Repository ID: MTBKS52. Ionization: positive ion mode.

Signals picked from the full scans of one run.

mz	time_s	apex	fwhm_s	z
110.022	278	1.3e1	4	-
182.992	278	1.3e1	5	-
578.172	279	2.7e1	7	-
1339.337	279	1.7e1	3	-
543.203	279	4.3e1	3	-
685.169	279	2.3e1	4	-
653.165	279	1.2e1	5	-
594.163	280	4.1e1	5	-
137.067	280	3.4e1	4	-
100.513	280	8.1e0	7	-
609.186	280	5.5e1	3	-
130.974	280	2.3e1	4	-
477.115	280	9.1e0	5	-
522.222	282	1.2e1	3	-
110.018	282	7.3e0	3	-
263.102	282	4.5e1	3	-
130.970	282	2.5e1	4	-
448.109	284	3.8e1	2	-
115.968	284	1.1e1	10	-
683.150	284	1.3e1	3	-
128.953	285	2.9e1	4	-
110.023	285	1.4e1	5	-
626.285	285	1.0e1	5	-
553.211	285	7.9e0	5	-
698.732	286	1.6e1	3	-
182.994	287	1.4e1	2	-
111.991	287	1.4e1	4	-
596.178	287	3.3e1	7	-
169.985	287	1.2e1	6	-
130.971	288	3.3e1	15	-
112.018	288	1.9e1	6	-
186.961	288	2.1e1	7	-
113.971	289	5.1e1	12	-
758.035	289	3.2e1	2	-
185.993	289	1.5e1	4	-
128.955	290	2.8e1	6	-
147.048	290	3.8e1	6	-
428.082	290	3.4e1	3	-
805.514	290	1.5e1	4	-
165.064	290	1.4e1	4	-
840.181	290	1.4e1	2	-
856.142	291	2.6e1	4	-
209.164	291	3.2e1	2	-
565.174	291	3.1e1	4	-
479.115	291	2.7e1	4	-
812.682	291	2.7e1	4	-
1265.366	292	4.5e1	2	-
914.145	292	1.6e1	4	-
799.667	292	9.1e0	4	-
1595.362	292	5.5e1	3	1
775.946	292	3.0e1	4	-
1594.335	293	4.4e1	4	-
624.282	293	3.3e1	5	-
786.189	293	1.6e1	3	-
769.229	293	1.6e1	5	-
870.127	293	1.1e1	4	-
779.236	294	1.3e1	2	-
155.004	294	2.4e1	5	-
625.190	295	2.5e1	5	-
177.059	295	2.3e1	3	-
542.178	295	7.6e0	3	-
626.307	295	1.3e1	4	-
175.153	296	2.7e1	4	-
110.024	296	9.1e0	2	-
102.095	296	2.6e1	31	-
567.188	297	3.5e1	5	-
581.190	297	3.0e1	4	-
394.206	297	1.0e1	3	-
393.231	297	1.4e1	5	-
373.143	297	1.4e1	3	-
115.972	297	1.1e1	4	-
846.192	298	2.0e1	4	-
877.174	298	1.9e1	4	-
496.149	298	1.3e1	4	-
158.007	298	1.3e1	5	-
273.180	298	1.2e1	4	-
607.191	298	9.1e0	6	-
130.012	298	8.1e0	7	-
497.154	299	3.5e1	5	-
669.189	299	1.2e1	6	-
186.964	300	2.6e1	5	-
207.115	300	3.4e1	5	-
672.196	300	1.8e1	3	-
673.234	300	1.2e1	3	-
565.160	301	4.4e1	3	-
594.282	301	3.9e1	6	-
111.022	301	3.6e1	18	-
110.021	301	1.3e1	4	-
701.181	302	3.0e1	3	-
655.202	303	3.9e1	3	-
589.207	303	3.2e1	5	-
100.515	304	7.8e0	5	-
182.199	304	9.1e0	5	-
128.958	305	3.9e1	20	-
112.017	305	1.7e1	7	-
307.109	306	5.0e1	5	-
145.056	306	1.5e1	5	-
447.196	306	5.1e1	3	-
442.240	306	4.4e1	2	-
127.043	306	2.4e1	4	-
401.177	306	1.1e1	3	-
112.021	307	2.2e1	21	-
172.004	308	9.1e0	3	-
789.230	308	3.4e1	3	-
182.990	308	1.8e1	4	-
115.969	310	1.4e1	8	-
336.193	310	3.3e1	3	-
100.513	311	9.1e0	14	-
128.955	311	3.6e1	7	-
155.006	311	3.2e1	21	-
186.963	312	2.5e1	5	-
201.014	312	2.1e1	4	-
114.973	312	1.3e1	4	-
111.987	312	1.6e1	6	-
497.158	313	4.9e1	5	-
785.204	313	4.8e1	3	-
743.259	314	2.6e1	2	-
105.039	314	2.1e1	3	-
401.166	314	2.4e1	6	-
383.154	314	8.1e0	6	-
877.172	315	3.0e1	3	-
177.061	315	1.0e1	4	-
857.197	316	3.5e1	3	-
114.978	316	7.1e0	3	-
1351.333	316	4.7e1	4	1
493.348	316	1.3e1	3	-
592.065	317	3.5e1	6	-
186.959	317	1.9e1	5	-
182.997	317	1.7e1	6	-
867.293	317	1.0e1	5	-
525.133	317	5.2e1	4	-
354.104	317	3.7e1	4	-
522.262	318	5.2e1	6	-
1041.191	318	2.8e1	3	-
772.219	318	1.9e1	6	-
1009.204	318	1.7e1	3	-
1181.350	318	1.7e1	3	-
588.087	318	5.6e1	3	-
201.018	318	1.8e1	7	-
494.454	318	1.8e1	4	-
741.220	318	1.4e1	5	-
546.082	319	1.5e1	4	-
565.184	320	1.1e1	5	-
195.143	321	5.0e1	3	-
521.237	322	1.1e1	6	-
133.108	322	1.0e1	3	-
130.973	323	3.3e1	19	-
100.512	323	1.3e1	4	-
355.131	324	1.0e1	4	-
155.002	326	2.7e1	6	-
182.989	327	2.1e1	7	-
114.982	327	8.7e0	2	-
492.124	328	9.1e0	4	-
659.211	328	5.4e1	5	-
128.959	328	4.1e1	16	-
741.230	329	2.7e1	3	-
509.150	329	1.9e1	5	-
143.964	330	1.2e1	4	-
745.222	330	4.0e1	4	-
331.092	331	3.6e1	4	-
755.272	331	1.3e1	4	-
110.025	331	1.2e1	6	-
711.194	331	1.2e1	4	-
515.160	331	5.6e1	4	-
100.514	332	1.1e1	7	-
112.019	332	2.1e1	18	-
715.215	333	5.2e1	5	-
804.219	333	1.4e1	4	-
557.170	333	3.2e1	3	1
114.973	333	1.4e1	3	-
271.201	334	3.4e1	4	-
836.269	334	2.4e1	5	-
595.312	334	4.6e1	2	-
614.315	334	1.1e1	4	-
115.972	335	1.8e1	6	-
159.977	335	9.1e0	5	-
130.974	336	3.5e1	21	-
155.004	337	3.7e1	4	-
110.022	337	1.5e1	11	-
741.242	337	1.2e1	3	-
401.154	337	1.1e1	5	-
100.512	338	1.2e1	6	-
145.934	338	1.0e1	5	-
185.989	339	1.0e1	3	-
159.976	339	9.1e0	7	-
128.959	340	3.9e1	15	-
771.253	340	2.3e1	6	-
859.211	341	3.5e1	4	-
515.257	342	4.6e1	3	-
691.227	342	4.4e1	5	-
691.212	343	3.8e1	5	-
772.219	344	5.3e1	5	-
111.983	344	2.1e1	7	-
186.965	345	2.5e1	6	-
331.094	346	2.6e1	7	-
169.989	346	1.3e1	4	-
666.223	347	1.8e1	3	-
185.989	347	1.7e1	3	-
741.197	347	1.4e1	3	-
201.013	347	1.8e1	7	-
115.970	347	1.4e1	17	-
142.967	349	1.2e1	3	-
371.153	350	1.1e1	3	-
115.963	350	1.1e1	5	-
1294.220	351	9.1e0	3	-
873.780	351	1.0e1	8	-
100.513	352	1.2e1	6	-
102.095	352	2.6e1	42	-
1050.265	352	1.1e1	3	-
139.043	353	4.7e1	5	-
111.986	353	1.7e1	9	-
114.976	353	7.1e0	3	-
186.963	353	2.2e1	5	-
237.963	354	4.7e1	4	-
121.035	354	2.2e1	5	-
527.174	355	1.7e1	3	-
311.139	355	2.0e1	4	-
358.148	356	3.6e1	5	-
341.153	356	2.7e1	4	-
689.229	356	2.4e1	4	-
111.991	357	2.2e1	4	-
1470.987	357	1.5e1	4	-
685.183	358	1.6e1	4	-
741.186	359	1.3e1	5	-
128.958	360	4.2e1	5	-
128.956	360	3.8e1	12	-
201.013	360	2.4e1	15	-
182.985	361	2.6e1	5	-
201.018	361	2.2e1	4	-
631.169	361	2.3e1	3	-
775.221	363	4.5e1	5	-
130.969	364	3.5e1	3	-
761.218	364	2.5e1	2	-
671.207	365	3.0e1	5	-
115.967	365	1.3e1	6	-
100.513	365	1.3e1	7	-
762.228	366	1.4e1	3	-
241.901	367	1.0e1	4	-
128.958	367	4.7e1	13	-
155.005	367	3.4e1	6	-
709.251	367	1.0e1	6	-
690.231	368	5.4e1	6	-
201.016	369	2.0e1	3	-
112.020	369	2.8e1	21	-
111.987	369	1.7e1	14	-
158.011	369	1.4e1	5	-
182.992	370	2.6e1	5	-
100.511	371	1.7e1	5	-
159.975	371	1.5e1	7	-
823.351	372	5.0e1	5	-
824.375	372	2.8e1	3	-
855.333	372	1.3e1	5	-
1461.328	372	1.3e1	3	-
111.524	372	7.3e0	9	-
155.007	372	3.3e1	4	-
186.965	373	3.0e1	9	-
342.324	373	2.4e1	4	-
142.976	373	9.1e0	4	-
1461.085	373	8.2e0	4	-
115.082	374	1.8e1	3	-
690.218	375	2.9e1	5	-
316.173	375	2.7e1	4	-
331.090	375	2.0e1	6	-
114.979	375	1.0e1	3	-
201.018	377	2.6e1	5	-
179.147	377	3.2e1	3	-
399.209	377	2.0e1	3	-
209.157	377	1.3e1	4	-
714.302	378	3.4e1	4	-
215.180	378	1.2e1	2	-
433.149	378	1.0e1	6	-
161.139	379	2.2e1	4	-
115.972	379	2.0e1	13	-
301.258	380	4.6e1	3	-
201.014	380	2.5e1	3	-
463.307	380	2.2e1	3	-
171.994	380	9.0e0	4	-
478.158	381	2.9e1	3	-
110.024	381	2.5e1	8	-
102.093	381	2.1e1	7	-
457.125	382	1.4e1	5	-
114.975	383	1.0e1	5	-
763.249	383	3.3e1	3	-
201.019	383	2.2e1	5	-
874.185	383	1.7e1	5	-
605.322	383	9.1e0	5	-
796.272	384	5.5e1	4	-
255.219	384	4.3e1	4	-
873.197	384	1.8e1	3	-
115.966	384	1.4e1	3	-
155.005	386	3.9e1	12	-
201.015	387	2.3e1	3	-
925.276	387	1.3e1	3	-
419.111	388	5.6e1	4	1
166.093	388	1.9e1	3	-
112.021	389	2.8e1	11	-
186.964	390	3.3e1	9	-
201.020	392	1.9e1	4	-
117.966	393	7.1e0	4	-
112.972	393	1.2e1	5	-
142.971	393	1.1e1	4	-
130.972	394	4.1e1	28	-
155.002	394	3.3e1	5	-
182.993	395	2.3e1	5	-
155.006	395	3.7e1	24	-
549.324	396	4.6e1	5	-
800.300	396	2.4e1	5	1
158.014	396	9.1e0	8	-
126.963	396	7.1e0	4	-
550.315	397	1.9e1	5	-
531.312	397	1.2e1	4	-
567.327	397	2.5e1	4	-
729.397	397	1.6e1	4	-
159.972	397	9.1e0	5	-
139.963	398	8.2e0	4	-
182.995	400	2.2e1	4	-
102.016	400	1.0e1	4	-
130.971	402	3.5e1	6	-
111.990	403	1.9e1	8	-
102.094	404	2.4e1	15	-
100.513	405	1.7e1	10	-
169.984	406	1.7e1	3	-
111.527	406	9.1e0	7	-
159.972	408	1.5e1	5	-
112.020	409	2.8e1	14	1
112.963	410	1.7e1	5	-
111.987	410	1.5e1	4	-
100.511	410	1.2e1	5	-
149.960	411	7.3e0	2	-
139.990	411	1.8e1	6	-
185.989	412	1.9e1	8	-
186.962	413	2.5e1	7	-
158.016	413	1.2e1	6	-
142.972	413	1.0e1	8	-
258.894	413	8.1e0	3	-
128.957	414	4.3e1	50	-
241.892	414	1.1e1	4	-
102.037	414	8.1e0	3	-
111.988	416	1.7e1	3	-
169.983	416	1.4e1	6	-
102.095	417	2.8e1	4	-
182.994	417	2.7e1	7	-
139.995	417	1.2e1	5	-
557.171	419	3.3e1	6	-
155.003	420	3.7e1	10	-
186.966	420	3.0e1	11	-
563.303	421	9.8e0	3	-
115.970	422	1.8e1	8	-
111.523	422	1.1e1	21	-
156.975	422	8.9e0	5	-
169.978	423	1.4e1	4	-
201.016	424	2.8e1	5	-
100.512	424	1.6e1	3	-
529.156	424	1.4e1	5	-
111.988	424	1.5e1	9	-
117.963	424	1.2e1	5	-
110.022	425	1.9e1	9	-
143.973	426	1.1e1	3	-
362.144	427	1.5e1	6	-
301.078	427	4.8e1	4	-
128.962	427	3.1e1	4	-
695.414	427	2.7e1	4	-
424.174	427	2.4e1	6	-
382.160	427	2.3e1	4	-
258.208	427	1.8e1	5	-
178.140	427	1.0e1	5	-
367.198	428	5.7e1	5	-
360.289	428	5.3e1	5	-
716.381	428	4.7e1	3	-
346.271	428	4.5e1	8	-
1092.526	428	3.3e1	4	-
135.123	428	2.9e1	4	-
353.230	428	2.6e1	3	-
1095.546	428	1.8e1	3	-
681.427	428	4.9e1	5	-
307.096	428	4.7e1	7	-
133.104	428	3.8e1	4	-
709.394	428	3.3e1	3	-
775.292	428	2.0e1	2	-
693.386	428	1.7e1	3	-
121.107	428	1.0e1	2	-
177.135	429	5.6e1	8	-
159.123	429	5.5e1	6	-
301.082	429	3.3e1	7	-
114.976	429	8.1e0	4	-
277.219	429	2.2e1	8	-
374.309	430	3.7e1	5	-
167.150	430	2.3e1	3	-
223.145	430	1.3e1	5	-
391.155	430	1.0e1	5	-
297.230	430	2.0e1	4	-
163.046	431	1.3e1	6	-
102.093	431	2.2e1	18	-
557.162	431	1.4e1	4	-
374.301	432	2.9e1	4	-
661.297	432	1.7e1	4	-
185.988	432	1.5e1	5	-
764.304	432	1.1e1	4	-
308.099	432	7.1e0	3	-
384.159	433	2.2e1	4	-
